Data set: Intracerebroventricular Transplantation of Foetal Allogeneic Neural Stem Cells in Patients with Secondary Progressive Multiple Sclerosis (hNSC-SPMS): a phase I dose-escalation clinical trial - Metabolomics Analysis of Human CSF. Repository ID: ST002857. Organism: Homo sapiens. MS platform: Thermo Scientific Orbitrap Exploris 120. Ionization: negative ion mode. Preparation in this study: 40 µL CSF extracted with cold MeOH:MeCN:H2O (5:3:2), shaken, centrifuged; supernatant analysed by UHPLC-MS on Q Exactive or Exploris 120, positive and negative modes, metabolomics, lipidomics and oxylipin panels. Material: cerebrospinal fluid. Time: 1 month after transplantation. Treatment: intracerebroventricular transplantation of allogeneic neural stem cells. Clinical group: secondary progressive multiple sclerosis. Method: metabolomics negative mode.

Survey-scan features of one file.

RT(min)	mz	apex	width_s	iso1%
2.52	392.309	3.1e5	6	-
2.52	537.114	1.2e5	2	-
2.52	171.139	1.2e5	6	-
2.52	427.182	7.7e4	4	-
2.52	158.871	7.5e4	2	-
2.53	367.262	1.3e6	6	23
2.53	83.025	2.9e5	2	-
2.53	804.106	1.5e5	10	-
2.53	443.259	9.9e4	5	-
2.53	701.539	7.0e4	5	-
2.53	417.341	5.7e5	6	29
2.53	593.123	1.0e5	7	54
2.53	126.936	9.1e4	6	-
2.53	537.383	9.0e4	5	-
2.53	279.164	8.8e4	6	-
2.54	347.244	8.9e5	1	-
2.54	595.102	2.5e5	2	47
2.54	525.201	2.1e5	6	47
2.54	393.105	1.2e5	3	-
2.54	92.928	9.3e4	6	-
2.54	179.056	7.4e4	4	-
2.54	194.906	6.9e4	2	-
2.54	575.070	1.4e6	1	42
2.54	557.059	1.2e6	1	46
2.54	567.088	8.1e5	1	28
2.54	659.081	6.8e5	1	42
2.54	662.056	6.1e5	1	57
2.54	602.089	6.0e5	1	44
2.54	377.004	4.2e5	1	-
2.54	761.328	2.7e5	1	-
2.54	716.996	2.1e5	1	-
2.54	509.010	2.1e5	1	-
2.54	509.064	2.0e5	2	-
2.54	446.242	1.8e5	9	-
2.54	657.030	1.7e5	1	-
2.54	805.104	1.5e5	4	-
2.54	340.203	1.4e5	3	-
2.54	687.578	1.3e5	2	-
2.54	284.268	1.3e5	5	-
2.54	391.289	1.2e5	6	-
2.54	393.296	1.0e5	5	-
2.54	450.297	9.4e4	2	-
2.54	955.121	8.9e4	2	-
2.54	227.202	8.9e4	4	-
2.54	678.553	8.8e4	3	-
2.54	779.571	7.3e4	5	-
2.54	946.183	7.1e4	2	-
2.54	515.282	6.3e4	2	-
2.55	213.186	1.2e6	1	15
2.55	366.269	7.0e5	6	-
2.55	315.058	4.3e5	1	-
2.55	543.481	4.0e5	1	45
2.55	575.175	3.8e5	1	-
2.55	659.027	3.3e5	2	61
2.55	388.097	1.6e5	1	-
2.55	535.413	1.5e5	2	-
2.55	309.174	1.4e5	3	-
2.55	180.034	1.4e5	5	-
2.55	157.123	1.1e5	6	-
2.55	127.897	9.2e4	6	-
2.55	677.449	9.0e4	5	-
2.55	571.112	8.8e4	5	-
2.55	309.084	8.2e4	1	-
2.55	295.189	7.2e4	1	-
2.55	135.895	7.1e4	6	-
2.55	128.933	7.1e4	4	-
2.55	291.200	6.9e4	5	-
2.55	510.060	9.1e5	1	35
2.55	650.090	3.6e5	2	-
2.55	676.108	1.9e5	1	39
2.55	417.322	1.9e5	7	-
2.55	71.014	8.8e4	5	-
2.55	487.034	5.4e5	1	-
2.55	226.007	3.7e5	1	-
2.55	227.004	2.7e5	1	-
2.55	731.066	2.3e5	1	52
2.55	652.086	2.2e5	1	54
2.55	787.051	2.1e5	1	46
2.55	526.059	1.3e5	2	-
2.55	896.183	6.4e4	1	-
2.56	785.054	2.5e5	2	-
2.56	723.108	1.9e5	2	-
2.56	508.031	1.9e5	2	-
2.57	391.019	1.3e6	1	-
2.57	593.079	1.2e6	1	-
2.57	553.109	8.3e5	1	47
2.57	150.009	8.2e5	2	-
2.57	725.087	1.3e6	1	56
2.57	226.062	1.0e6	1	-
2.57	91.021	8.5e5	1	-
2.57	227.022	8.0e5	2	-
2.57	300.026	7.1e5	2	-
2.57	299.081	5.7e5	2	-
2.57	74.990	5.5e5	1	-
2.57	321.063	5.4e5	1	-
2.57	299.099	5.4e5	2	-
2.57	301.023	4.6e5	1	-
2.57	728.084	4.6e5	1	-
2.57	211.046	3.9e5	2	-
2.57	611.384	3.4e5	2	-
2.58	118.927	1.4e6	23	-
2.58	870.166	9.4e5	2	-
2.58	74.991	5.9e5	1	-
2.58	285.065	5.1e5	2	-
2.58	930.133	3.9e5	6	-
2.58	242.038	3.6e5	2	-
2.58	617.482	3.3e5	2	-
2.58	375.042	3.3e5	2	-
2.58	275.054	3.2e5	3	-
2.58	136.892	2.7e5	4	-
2.58	534.354	2.6e5	2	-
2.58	103.040	2.5e5	3	-
2.58	527.253	2.4e5	3	-
2.58	156.945	2.1e5	2	-
2.58	369.141	2.0e5	1	-
2.58	125.900	2.0e5	9	-
2.58	146.966	1.8e5	3	-
2.58	297.244	5.0e5	2	-
2.58	135.971	2.1e5	9	-
2.58	92.022	2.0e5	2	-
2.58	579.068	1.7e5	4	-
2.59	213.186	1.2e6	1	-
2.59	543.481	5.6e5	1	-
2.59	654.085	1.6e5	4	-
2.59	893.156	1.4e6	6	-
2.59	871.163	1.1e6	2	69
2.59	869.166	1.0e6	2	-
2.59	255.233	1.0e6	8	-
2.59	895.154	8.4e5	6	55
2.59	587.339	7.3e5	3	40
2.59	676.108	6.8e5	1	-
2.59	595.102	6.2e5	1	-
2.59	533.352	6.1e5	2	-
2.59	283.264	5.0e5	2	-
2.59	536.381	3.8e5	3	-
2.59	701.594	3.8e5	2	-
2.59	896.185	3.7e5	1	-
2.59	611.329	2.9e5	1	-
2.59	467.232	2.7e5	1	-
2.59	721.147	2.1e5	4	-
2.59	946.183	1.8e5	2	42
2.59	779.571	1.6e5	1	-
2.59	340.203	1.5e5	3	-
2.59	609.154	1.5e5	1	-
2.59	163.040	1.4e5	2	-
2.59	614.358	1.0e5	5	-
2.59	931.131	3.8e5	6	-
2.59	585.528	2.1e5	1	-
2.59	172.958	1.3e5	1	-
2.59	535.413	1.1e5	3	-
2.59	669.121	8.4e4	1	-
2.60	720.150	1.9e5	1	-
2.60	956.150	1.4e5	2	70
2.60	307.194	1.0e5	3	-
2.60	377.299	8.8e4	1	-
2.60	929.133	4.9e5	6	-
2.60	669.175	2.0e5	1	-
2.60	449.294	1.8e5	2	-
2.60	525.201	1.7e5	5	-
2.60	709.056	1.3e5	1	-
2.60	424.074	1.2e5	5	-
2.60	275.036	9.0e4	5	-
2.60	359.047	6.7e4	3	-
2.61	391.306	1.2e6	11	-
2.61	513.088	1.1e6	1	27
2.61	808.133	9.5e5	5	-
2.61	894.157	9.1e5	6	-
2.61	537.132	7.0e5	1	32
2.61	387.061	5.3e5	1	-
2.61	477.111	3.9e5	1	-
2.61	655.422	3.3e5	1	-
2.61	519.104	2.8e5	2	-
2.61	862.075	2.8e5	5	75
2.61	932.131	2.6e5	6	-
2.61	659.027	2.2e5	2	-
2.61	520.104	2.2e5	1	51
2.61	301.023	2.2e5	1	-
2.61	540.107	1.9e5	1	-
2.61	417.322	1.7e5	6	-
2.61	785.054	1.7e5	2	-
2.61	537.114	1.4e5	1	-
2.61	786.055	1.4e5	1	-
2.61	787.051	1.3e5	2	-
2.61	723.107	1.1e5	2	-
2.61	520.394	1.0e5	5	-
2.61	669.299	9.8e4	4	-
2.61	351.052	8.5e4	5	-
2.61	451.058	7.6e4	1	-
2.61	179.056	7.0e4	2	-
2.61	647.110	1.4e6	1	50
2.61	357.014	7.6e5	1	23
2.61	391.019	5.3e5	2	-
2.61	674.129	4.7e5	1	-
2.61	600.110	4.6e5	2	44
2.61	617.105	3.4e5	2	60
2.61	524.080	3.3e5	2	-
2.61	804.107	2.7e5	6	-
2.61	805.105	2.4e5	5	-
2.61	897.153	2.1e5	7	-
2.61	466.055	2.0e5	2	-
2.61	125.900	1.7e5	10	-
2.61	357.050	1.5e5	2	-
2.61	451.040	1.4e5	2	-
2.61	671.045	1.4e5	1	-
2.61	750.131	1.0e5	3	-
2.61	582.105	8.9e4	3	-
2.61	826.143	8.8e4	3	-
2.61	959.150	6.8e4	3	-
2.62	372.065	9.2e5	1	-
2.62	373.063	6.7e5	1	-
2.62	389.077	5.1e5	1	33
2.62	167.020	2.5e5	1	-
2.62	315.058	2.4e5	1	-
2.62	593.079	1.8e5	2	-
2.62	277.217	1.6e5	1	-
2.63	616.105	7.6e5	2	-
2.63	449.044	4.8e5	2	28
2.63	467.123	1.5e5	2	-
2.63	467.053	1.0e5	1	-
2.63	318.980	8.2e4	1	-
2.63	803.107	5.0e5	6	-
2.63	595.102	4.7e5	2	45
2.63	676.108	4.5e5	2	57
2.63	592.083	3.4e5	2	-
2.63	553.109	3.1e5	2	-
2.63	613.076	2.6e5	2	55
2.63	327.233	2.0e5	1	-
2.63	581.104	1.9e5	2	-
2.63	433.012	1.7e5	2	39
2.63	377.004	1.6e5	2	-
2.63	535.098	1.4e5	2	-
2.63	451.023	1.0e5	1	-
2.63	555.106	7.2e4	1	-
2.63	545.062	6.7e4	2	-
2.63	127.897	6.5e4	9	-
2.64	671.268	4.1e5	1	-
2.64	681.296	2.3e5	1	49
2.64	649.053	2.2e5	2	43
2.64	753.226	2.1e5	1	43
2.64	698.287	2.0e5	1	-
2.64	673.265	1.1e5	1	-
2.64	241.072	7.5e4	3	-
2.64	789.145	6.3e5	4	64
2.64	569.497	2.5e5	2	-
2.64	321.205	1.2e5	1	-
2.64	227.015	7.0e4	6	-
2.64	647.474	6.3e4	1	-
2.65	647.110	1.3e6	1	55
2.65	804.161	1.1e6	5	82
2.65	674.129	5.6e5	1	46
2.65	298.046	5.2e5	1	-
2.65	861.075	3.6e5	5	-
2.65	315.058	3.3e5	1	-
2.65	315.082	8.1e4	4	-
2.65	502.087	7.9e4	1	-
2.65	786.145	7.3e4	3	-
2.65	417.341	6.2e5	11	-
2.65	809.133	4.5e5	5	46
2.65	248.080	4.4e5	20	36
2.65	819.137	1.3e5	4	-
2.65	820.138	1.1e5	2	-
2.65	387.275	8.6e4	3	-
2.65	313.165	8.1e4	5	-
2.65	611.133	8.1e4	2	-
2.66	537.132	7.0e5	1	41
2.66	119.035	6.5e4	4	-
2.66	725.087	1.2e6	1	60
2.66	80.917	5.8e5	22	-
2.66	375.275	5.8e5	1	-
2.66	513.088	4.9e5	1	32
2.66	752.106	3.0e5	1	52
2.66	351.231	1.5e5	1	-
2.66	540.107	1.1e5	1	-
2.67	388.059	3.7e5	1	-
2.67	389.058	2.5e5	1	-
2.67	477.111	2.5e5	1	-
2.67	463.328	2.0e5	1	-
2.67	84.951	6.5e4	4	-
2.67	126.905	6.3e5	30	-
2.67	118.933	4.1e5	5	-
2.67	789.034	3.5e5	1	54
2.67	128.035	2.1e5	2	-
2.67	403.325	9.3e4	8	-
2.67	447.082	8.9e4	4	-
2.67	143.071	8.8e4	6	-
2.68	374.117	8.3e5	2	22
2.68	315.093	5.7e5	2	-
2.68	116.972	5.7e5	1	-
2.68	375.114	4.9e5	2	-
2.68	130.957	3.1e5	1	-
2.68	88.004	3.0e5	9	-
2.68	749.077	2.3e5	1	64
2.68	103.004	2.0e5	3	-
2.68	163.040	2.0e5	2	-
2.68	754.103	1.8e5	2	-
2.68	118.970	1.3e5	2	-
2.68	71.014	1.3e5	2	-
2.68	179.056	1.2e5	3	-
2.68	156.001	1.2e5	1	-
2.68	354.105	1.1e5	1	-
2.68	157.087	1.1e5	3	-
2.68	110.976	9.3e4	5	-
2.68	285.083	9.0e4	5	-
2.68	549.290	8.0e4	3	-
2.68	222.125	7.0e4	3	-
2.68	361.278	6.9e4	6	-
2.68	185.075	6.5e4	4	-
2.68	239.078	1.4e6	2	-
2.68	623.206	1.4e6	2	50
2.68	731.067	9.8e5	3	58
2.68	227.202	8.4e5	2	-
2.68	89.024	6.4e5	4	-
2.68	659.027	6.0e5	1	47
2.68	593.177	5.0e5	1	41
2.68	521.137	4.6e5	2	44
2.68	275.054	4.3e5	2	-
2.68	127.001	3.6e5	2	-
2.68	785.053	3.5e5	2	41
2.68	317.037	3.4e5	1	-
2.68	143.991	3.4e5	2	-
2.68	103.040	3.1e5	2	-
2.68	119.947	3.0e5	2	-
2.68	94.981	2.9e5	2	-
2.68	149.061	2.6e5	2	-
2.68	129.056	2.2e5	2	-
2.68	87.009	2.1e5	7	-
2.68	165.019	2.0e5	3	-
2.68	655.069	1.9e5	3	-
2.68	121.030	1.8e5	2	-
2.68	277.051	1.8e5	2	-
2.68	240.077	1.8e5	2	-
2.68	117.056	1.7e5	1	-
2.68	172.958	1.7e5	1	-
2.68	180.034	1.7e5	5	-
2.68	241.217	1.4e5	2	-
2.68	171.103	1.4e5	6	-
2.68	157.123	1.3e5	4	-
2.68	613.560	1.3e5	4	-
2.68	383.157	1.3e5	2	-
2.68	283.067	1.2e5	1	-
2.68	365.088	1.2e5	3	-
2.68	469.292	1.1e5	5	-
2.68	282.070	1.1e5	1	-
2.68	392.318	1.0e5	9	-
2.68	117.019	9.9e4	2	-
2.68	825.142	9.9e4	7	-
2.68	279.164	9.4e4	5	-
2.68	126.936	8.6e4	6	-
2.68	199.007	8.6e4	2	-
2.68	159.942	8.5e4	3	-
2.68	159.066	8.4e4	3	-
2.68	551.363	8.3e4	3	-
2.68	213.186	8.2e4	2	-
2.68	257.176	7.4e4	2	-
2.68	466.309	7.3e4	2	-
2.68	465.110	6.7e4	1	-
2.69	281.070	6.3e5	2	-
2.69	557.497	2.1e5	1	-
2.69	112.999	1.6e5	2	-
2.69	323.190	1.6e5	2	-
2.69	534.354	1.5e5	3	-
2.69	136.991	1.3e5	2	-
2.69	179.035	1.2e5	3	-
2.69	118.016	1.2e5	11	-
2.69	433.317	1.1e5	1	-
2.69	187.098	1.1e5	3	-
2.69	156.991	1.1e5	3	-
2.69	134.047	1.0e5	2	-
2.69	298.156	9.3e4	9	-
2.69	129.019	8.6e4	1	-
2.69	83.025	8.3e4	2	-
2.69	113.990	7.8e4	3	-
2.69	509.261	7.5e4	4	-
2.69	418.325	7.2e4	3	-
2.69	173.046	6.8e4	4	-
2.69	281.249	1.8e5	4	-
2.69	171.139	1.1e5	5	-
2.69	535.402	1.1e5	9	-
2.69	886.110	9.6e4	2	-
2.69	215.033	9.1e4	3	-
2.69	454.274	7.5e4	7	-
2.69	481.302	7.3e4	2	-
2.69	431.087	6.5e5	1	28
2.69	392.309	3.2e5	7	-
2.69	136.863	3.0e5	5	-
2.69	587.106	1.6e5	1	-
2.69	512.362	1.4e5	4	-
2.69	297.243	1.1e5	2	-
2.69	298.051	1.0e5	2	-
2.69	221.067	9.1e4	4	-
2.69	133.992	8.1e4	2	-
2.69	359.047	6.2e4	3	-
2.70	372.065	1.2e6	1	12
2.70	821.117	1.1e6	2	76
2.70	857.093	1.0e6	2	58
2.70	300.026	9.1e5	2	6
2.70	373.063	7.4e5	2	17
2.70	389.077	6.5e5	1	26
2.70	221.121	4.1e5	12	-
2.70	445.085	4.0e5	2	31
